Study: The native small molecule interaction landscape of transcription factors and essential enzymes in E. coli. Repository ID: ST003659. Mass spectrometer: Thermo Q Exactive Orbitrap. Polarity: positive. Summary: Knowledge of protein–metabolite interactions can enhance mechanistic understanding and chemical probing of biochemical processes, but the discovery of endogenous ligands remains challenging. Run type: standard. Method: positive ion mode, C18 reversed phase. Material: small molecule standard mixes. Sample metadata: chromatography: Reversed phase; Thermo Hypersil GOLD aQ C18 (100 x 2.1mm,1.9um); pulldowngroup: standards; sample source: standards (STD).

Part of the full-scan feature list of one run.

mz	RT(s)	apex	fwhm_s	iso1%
654.647	502	1.6e5	37	-
372.373	502	1.1e5	31	-
371.334	502	9.7e4	33	-
357.355	502	7.9e4	79	-
500.278	502	5.4e4	13	-
369.318	502	5.1e4	16	-
367.300	502	4.8e4	5	-
277.141	502	4.6e4	7	-
353.157	502	4.2e4	17	-
365.167	502	4.1e4	7	-
269.174	502	3.8e4	8	-
681.444	503	2.2e5	14	44
376.341	503	5.7e4	17	-
225.110	503	5.2e4	48	-
235.132	503	5.0e4	16	-
337.162	503	4.3e4	7	-
253.179	503	3.9e4	15	-
367.172	504	4.5e4	14	-
365.105	505	5.2e4	34	-
427.245	505	4.1e4	7	-
860.952	505	3.9e4	12	-
619.527	506	4.1e4	11	-
183.138	506	3.9e4	14	-
563.576	507	8.7e4	13	-
283.225	507	4.0e4	9	-
699.596	508	5.9e4	19	-
225.185	508	5.0e4	61	-
265.216	508	4.7e4	70	-
247.169	508	3.5e4	8	-
758.222	509	2.1e5	6	66
181.159	509	5.1e4	58	-
223.206	509	4.8e4	7	-
327.178	509	4.3e4	8	-
253.252	509	4.2e4	9	-
367.209	509	3.9e4	8	-
223.064	509	3.8e4	8	-
257.151	510	4.7e4	15	-
299.258	510	4.6e4	38	-
192.972	510	4.3e4	15	-
288.253	510	4.2e4	12	-
308.972	510	3.6e4	8	-
211.133	511	5.1e4	17	-
445.120	511	3.2e4	7	-
355.173	512	4.2e4	20	-
194.118	512	3.4e4	10	-
218.920	514	3.5e4	8	-
179.143	515	3.6e4	11	-
494.190	516	5.0e4	26	-
180.102	516	3.9e4	12	-
459.303	517	7.1e4	55	-
626.385	517	4.6e4	28	-
537.208	518	1.1e5	7	-
617.474	518	7.9e4	4	-
195.102	518	6.6e4	52	-
489.313	518	5.0e4	26	-
846.935	518	5.0e4	9	-
315.194	518	4.5e4	7	-
209.190	518	4.3e4	62	-
307.151	518	4.0e4	6	-
847.840	519	2.0e5	9	79
678.463	519	2.0e5	6	-
299.305	519	1.8e5	9	-
362.926	519	9.0e4	22	-
543.542	519	8.7e4	6	-
537.873	519	8.1e4	7	-
535.520	519	6.6e4	15	-
286.930	519	5.1e4	9	-
357.208	519	4.9e4	30	-
275.163	519	4.6e4	26	-
365.168	519	3.9e4	14	-
258.279	519	3.5e4	21	-
632.456	520	1.5e5	10	56
622.625	520	1.0e5	7	-
254.247	520	8.8e4	11	-
665.487	520	8.6e4	8	-
427.245	520	5.0e4	9	-
469.392	520	4.9e4	5	-
587.308	520	4.4e4	16	-
169.122	520	4.3e4	42	-
571.461	520	4.2e4	30	-
573.496	520	4.0e4	5	-
339.141	520	3.7e4	10	-
357.355	521	6.3e4	26	-
780.943	521	6.1e4	40	-
163.075	521	5.0e4	26	-
318.957	521	4.6e4	9	-
702.535	521	4.5e4	6	-
767.926	521	3.7e4	7	-
367.282	522	4.5e4	40	-
155.107	522	4.3e4	48	-
625.237	522	4.1e4	6	-
224.986	523	3.8e4	33	-
339.251	524	4.8e4	27	-
221.190	524	4.6e4	28	-
283.225	524	4.5e4	68	-
191.107	524	4.2e4	23	-
406.329	527	4.6e4	6	-
221.154	527	4.3e4	12	-
365.285	527	4.3e4	15	-
259.066	527	3.5e4	12	-
307.262	528	4.3e4	52	-
563.464	528	4.3e4	5	-
628.499	528	4.1e4	39	-
310.237	528	3.8e4	11	-
445.120	528	3.3e4	10	-
515.413	529	1.0e5	7	-
523.471	529	4.7e4	5	-
207.174	529	4.0e4	31	-
281.210	529	3.9e4	71	-
304.300	529	3.8e4	19	-
247.169	529	3.4e4	11	-
211.133	530	4.8e4	50	-
235.133	530	4.0e4	31	-
307.152	530	3.6e4	11	-
285.279	531	3.9e4	7	-
223.132	531	3.8e4	16	-
288.253	531	3.3e4	8	-
585.533	532	9.6e4	20	45
218.920	532	3.9e4	14	-
549.537	533	7.4e4	6	-
380.304	533	4.2e4	37	-
556.530	534	1.0e5	18	40
191.179	534	3.6e4	21	-
369.319	535	4.2e4	22	-
846.936	535	4.0e4	9	-
437.436	535	3.6e4	12	-
481.474	535	3.3e4	28	-
540.534	537	2.6e5	17	44
832.241	537	9.2e4	5	81
367.210	537	3.2e4	12	-
263.126	537	3.1e4	14	-
772.274	538	8.1e4	6	78
597.615	540	5.1e4	6	-
510.312	540	4.2e4	19	-
180.102	540	4.2e4	29	-
409.311	540	3.9e4	36	-
167.071	540	3.6e4	13	-
235.206	540	3.0e4	11	-
163.075	541	4.1e4	24	-
351.178	543	3.6e4	11	-
223.206	543	3.3e4	11	-
247.169	543	3.3e4	11	-
185.154	543	3.0e4	9	-
643.612	544	1.4e5	16	46
257.151	544	3.5e4	18	-
365.194	545	3.4e4	14	-
453.860	545	3.4e4	12	-
281.100	545	3.2e4	8	-
287.222	545	3.1e4	9	-
259.115	545	3.0e4	6	-
394.257	547	3.7e4	13	-
615.494	548	3.6e4	5	-
498.902	549	3.9e4	6	-
223.132	549	3.5e4	8	-
369.319	549	3.2e4	9	-
196.957	549	3.1e4	5	-
742.497	549	2.7e4	9	-
605.624	550	4.2e4	4	-
218.920	550	3.3e4	8	-
249.110	550	3.2e4	10	-
308.973	552	4.7e4	44	-
310.237	552	3.4e4	8	-
513.420	554	3.4e4	14	-
181.086	555	4.4e4	5	-
406.329	555	4.3e4	29	-
297.204	555	4.0e4	8	-
280.941	555	4.0e4	7	-
306.941	555	3.8e4	14	-
323.952	555	3.2e4	13	-
365.267	555	3.1e4	8	-
299.258	556	4.2e4	17	-
379.283	556	3.8e4	11	-
351.178	556	3.4e4	8	-
177.993	557	5.3e4	35	-
192.972	557	5.2e4	37	-
195.101	557	4.7e4	9	-
181.085	557	4.4e4	24	-
365.285	557	3.7e4	12	-
183.062	558	4.1e4	24	-
275.164	558	3.6e4	27	-
974.899	560	5.0e4	21	-
455.226	560	4.0e4	8	-
317.172	560	3.7e4	11	-
477.199	560	3.5e4	7	-
397.184	561	5.4e4	47	-
327.142	561	4.4e4	20	-
460.270	561	4.1e4	14	-
224.986	561	4.0e4	12	-
607.565	562	1.5e5	17	-
667.690	562	7.0e4	11	-
411.199	562	3.9e4	22	-
306.277	562	3.6e4	11	-
288.253	562	3.6e4	14	-
654.677	563	5.8e4	5	-
299.305	563	5.8e4	10	-
314.957	563	5.1e4	5	-
160.953	563	4.6e4	7	-
946.051	563	4.3e4	54	-
439.382	563	3.6e4	9	-
565.208	564	7.4e4	6	-
